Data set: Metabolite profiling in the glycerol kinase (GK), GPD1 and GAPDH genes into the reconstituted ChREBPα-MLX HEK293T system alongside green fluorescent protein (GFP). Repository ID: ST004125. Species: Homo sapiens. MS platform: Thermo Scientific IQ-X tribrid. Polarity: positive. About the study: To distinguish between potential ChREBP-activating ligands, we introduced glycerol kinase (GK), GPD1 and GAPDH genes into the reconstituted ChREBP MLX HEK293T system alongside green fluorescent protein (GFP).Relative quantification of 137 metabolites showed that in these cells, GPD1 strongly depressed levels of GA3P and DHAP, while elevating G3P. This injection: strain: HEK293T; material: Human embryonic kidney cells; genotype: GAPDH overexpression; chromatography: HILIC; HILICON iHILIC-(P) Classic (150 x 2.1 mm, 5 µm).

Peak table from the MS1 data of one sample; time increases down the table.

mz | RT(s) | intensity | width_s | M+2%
147.123 | 758 | 4.2e4 | 11 | -
147.121 | 760 | 1.2e5 | 13 | -
546.300 | 760 | 3.5e4 | 13 | -
250.051 | 761 | 2.8e5 | 21 | 9
266.056 | 763 | 1.5e5 | 21 | 6
188.140 | 763 | 1.3e5 | 13 | -
366.194 | 764 | 6.0e4 | 10 | -
132.077 | 766 | 2.7e5 | 24 | -
120.102 | 766 | 4.9e4 | 166 | -
330.676 | 766 | 4.4e4 | 11 | -
302.165 | 766 | 3.5e4 | 11 | -
337.900 | 769 | 1.4e5 | 10 | -
175.128 | 777 | 1.0e5 | 16 | -
112.087 | 779 | 5.1e5 | 13 | -
70.065 | 779 | 2.1e5 | 16 | -
176.116 | 779 | 1.9e5 | 16 | -
145.109 | 779 | 1.7e5 | 13 | -
386.208 | 779 | 1.5e5 | 14 | -
213.075 | 779 | 1.3e5 | 13 | 7
129.114 | 779 | 1.2e5 | 13 | -
402.212 | 779 | 8.9e4 | 10 | -
197.101 | 779 | 8.5e4 | 13 | -
174.088 | 779 | 7.8e4 | 13 | -
158.093 | 779 | 7.8e4 | 13 | -
173.104 | 779 | 5.5e4 | 14 | -
235.057 | 779 | 4.5e4 | 11 | -
349.231 | 779 | 4.3e4 | 10 | -
146.093 | 779 | 4.2e4 | 14 | -
157.109 | 779 | 4.0e4 | 13 | -
128.082 | 779 | 3.4e4 | 60 | -
175.126 | 780 | 9.4e4 | 13 | -
146.165 | 796 | 1.0e5 | 128 | -
144.113 | 796 | 6.5e4 | 13 | -
162.113 | 796 | 4.5e4 | 6 | -
252.163 | 800 | 2.5e5 | 13 | -
417.866 | 809 | 3.6e4 | 10 | -
74.097 | 813 | 6.3e5 | 8 | -
104.082 | 819 | 3.4e4 | 41 | -
74.097 | 823 | 6.3e5 | 20 | -
163.133 | 823 | 3.4e4 | 337 | -
74.097 | 834 | 6.3e5 | 7 | -
74.097 | 840 | 6.1e5 | 15 | -
188.176 | 840 | 9.3e4 | 57 | -
218.187 | 842 | 6.5e5 | 44 | -
74.097 | 852 | 5.8e5 | 8 | -
135.102 | 860 | 3.5e4 | 232 | -
155.154 | 860 | 3.4e4 | 346 | -
74.097 | 865 | 6.1e5 | 18 | -
111.092 | 865 | 4.0e4 | 175 | -
176.876 | 867 | 8.9e4 | 95 | -
103.087 | 867 | 5.0e4 | 59 | -
355.155 | 868 | 4.2e4 | 38 | -
94.930 | 872 | 8.1e4 | 120 | -
74.097 | 875 | 5.5e5 | 7 | -
160.902 | 876 | 1.9e5 | 75 | -
74.097 | 878 | 5.6e5 | 5 | -
200.894 | 878 | 5.7e4 | 15 | -
266.866 | 878 | 4.7e4 | 8 | -
306.859 | 880 | 3.3e4 | 7 | -
74.097 | 881 | 5.4e5 | 10 | -
250.082 | 885 | 5.1e4 | 21 | -
140.972 | 885 | 5.0e4 | 11 | -
234.078 | 888 | 6.3e4 | 21 | -
156.985 | 891 | 4.6e4 | 23 | -
314.904 | 893 | 7.0e5 | 19 | -
250.950 | 893 | 1.8e5 | 17 | -
128.948 | 893 | 1.7e5 | 21 | -
168.937 | 893 | 8.0e4 | 13 | -
226.905 | 893 | 5.2e4 | 17 | -
292.877 | 893 | 5.2e4 | 14 | -
718.804 | 893 | 4.3e4 | 12 | -
769.813 | 893 | 4.0e4 | 12 | -
332.870 | 893 | 3.6e4 | 17 | -
749.804 | 893 | 3.5e4 | 9 | -
299.906 | 893 | 3.4e4 | 15 | -
316.922 | 894 | 1.4e5 | 18 | -
234.929 | 894 | 6.7e4 | 20 | -
760.795 | 894 | 6.3e4 | 12 | -
87.977 | 894 | 6.3e4 | 23 | -
84.911 | 894 | 6.0e4 | 12 | -
864.787 | 894 | 4.7e4 | 12 | -
605.795 | 894 | 4.5e4 | 12 | -
855.768 | 894 | 4.3e4 | 11 | -
142.967 | 894 | 4.1e4 | 20 | -
128.945 | 894 | 4.0e4 | 22 | -
709.785 | 894 | 3.8e4 | 9 | -
667.795 | 894 | 3.4e4 | 12 | -
592.804 | 896 | 5.6e5 | 15 | 7
764.740 | 896 | 2.8e5 | 15 | 5
420.868 | 896 | 2.3e5 | 17 | -
742.758 | 896 | 1.8e5 | 14 | 7
698.768 | 896 | 1.7e5 | 15 | -
906.777 | 896 | 1.4e5 | 12 | -
932.705 | 896 | 1.2e5 | 12 | -
928.759 | 896 | 9.8e4 | 11 | -
848.723 | 896 | 9.5e4 | 14 | -
234.932 | 896 | 9.1e4 | 18 | -
738.813 | 896 | 8.6e4 | 14 | -
950.741 | 896 | 8.6e4 | 12 | -
128.946 | 896 | 7.6e4 | 21 | -
870.705 | 896 | 6.0e4 | 14 | -
968.778 | 896 | 5.7e4 | 11 | -
274.925 | 896 | 5.5e4 | 15 | -
976.668 | 896 | 5.0e4 | 12 | -
102.974 | 896 | 4.5e4 | 15 | -
917.768 | 896 | 4.4e4 | 9 | -
340.907 | 896 | 3.9e4 | 18 | -
813.777 | 896 | 3.9e4 | 11 | -
959.760 | 896 | 3.9e4 | 8 | -
541.821 | 896 | 3.6e4 | 9 | -
815.750 | 896 | 3.5e4 | 17 | -
128.965 | 896 | 3.4e4 | 12 | -
636.794 | 897 | 5.8e5 | 14 | 5
658.776 | 897 | 5.8e5 | 15 | 4
530.830 | 897 | 4.4e5 | 14 | -
354.896 | 897 | 3.9e5 | 19 | -
614.812 | 897 | 3.5e5 | 14 | 4
252.929 | 897 | 3.5e5 | 17 | -
592.831 | 897 | 3.1e5 | 14 | -
508.848 | 897 | 3.0e5 | 15 | -
486.865 | 897 | 2.9e5 | 15 | 4
570.848 | 897 | 2.8e5 | 15 | -
720.777 | 897 | 2.8e5 | 14 | 4
698.795 | 897 | 2.5e5 | 14 | -
676.812 | 897 | 2.5e5 | 14 | -
804.759 | 897 | 2.4e5 | 14 | -
654.831 | 897 | 2.1e5 | 14 | -
464.884 | 897 | 2.1e5 | 15 | -
782.777 | 897 | 2.0e5 | 14 | -
826.741 | 897 | 1.9e5 | 12 | -
954.687 | 897 | 1.7e5 | 12 | -
632.849 | 897 | 1.4e5 | 14 | -
526.884 | 897 | 1.4e5 | 17 | -
548.866 | 897 | 1.3e5 | 14 | -
716.831 | 897 | 1.1e5 | 14 | -
822.795 | 897 | 1.0e5 | 12 | -
990.759 | 897 | 9.7e4 | 11 | -
800.813 | 897 | 8.6e4 | 12 | -
910.723 | 897 | 7.6e4 | 14 | -
884.795 | 897 | 7.4e4 | 14 | -
844.777 | 897 | 7.1e4 | 12 | -
866.733 | 897 | 6.0e4 | 14 | -
833.787 | 897 | 5.9e4 | 11 | -
895.786 | 897 | 4.9e4 | 11 | -
875.777 | 897 | 4.8e4 | 11 | -
791.795 | 897 | 4.4e4 | 11 | -
780.804 | 897 | 4.0e4 | 11 | -
853.796 | 897 | 3.9e4 | 11 | -
948.769 | 897 | 3.9e4 | 8 | -
811.805 | 897 | 3.6e4 | 11 | -
212.936 | 899 | 1.9e5 | 18 | -
104.992 | 899 | 1.5e5 | 23 | -
106.972 | 899 | 1.1e5 | 21 | -
168.938 | 899 | 8.5e4 | 18 | -
422.886 | 899 | 8.3e4 | 15 | -
356.914 | 899 | 8.1e4 | 18 | -
168.953 | 899 | 7.8e4 | 20 | -
274.893 | 899 | 7.1e4 | 20 | -
358.894 | 899 | 7.0e4 | 15 | -
274.936 | 899 | 6.0e4 | 20 | -
274.928 | 899 | 5.8e4 | 18 | -
462.879 | 899 | 5.1e4 | 15 | -
311.220 | 899 | 4.8e4 | 28 | -
234.936 | 899 | 3.4e4 | 18 | -
128.960 | 900 | 2.1e5 | 17 | -
168.955 | 900 | 8.3e4 | 22 | -
948.679 | 900 | 5.5e4 | 12 | -
970.661 | 900 | 4.9e4 | 14 | -
136.048 | 900 | 4.0e4 | 21 | -
287.245 | 902 | 9.8e4 | 12 | -
714.742 | 902 | 8.3e4 | 11 | -
842.714 | 902 | 7.7e4 | 11 | -
864.697 | 902 | 4.5e4 | 11 | -
128.963 | 902 | 4.4e4 | 15 | -
157.084 | 902 | 4.3e4 | 20 | -
926.697 | 902 | 3.5e4 | 8 | -
568.786 | 903 | 5.6e5 | 11 | 8
608.778 | 903 | 2.7e5 | 11 | 15
674.750 | 903 | 2.5e5 | 11 | -
546.804 | 903 | 1.9e5 | 9 | -
652.768 | 903 | 1.8e5 | 11 | -
630.786 | 903 | 1.7e5 | 9 | -
524.822 | 903 | 1.6e5 | 11 | -
736.751 | 903 | 1.4e5 | 11 | -
608.805 | 903 | 1.2e5 | 9 | -
780.715 | 903 | 1.2e5 | 11 | -
820.733 | 903 | 1.2e5 | 11 | -
714.769 | 903 | 1.2e5 | 9 | -
692.786 | 903 | 1.1e5 | 11 | -
798.751 | 903 | 9.3e4 | 11 | -
758.733 | 903 | 8.7e4 | 11 | -
128.961 | 903 | 8.2e4 | 14 | -
144.920 | 903 | 6.2e4 | 12 | -
922.751 | 903 | 5.0e4 | 9 | -
838.768 | 903 | 4.5e4 | 9 | -
732.805 | 903 | 4.4e4 | 9 | -
754.787 | 903 | 3.8e4 | 8 | -
944.734 | 903 | 3.7e4 | 9 | -
502.814 | 905 | 6.1e5 | 11 | 10
334.875 | 905 | 6.0e5 | 11 | 7
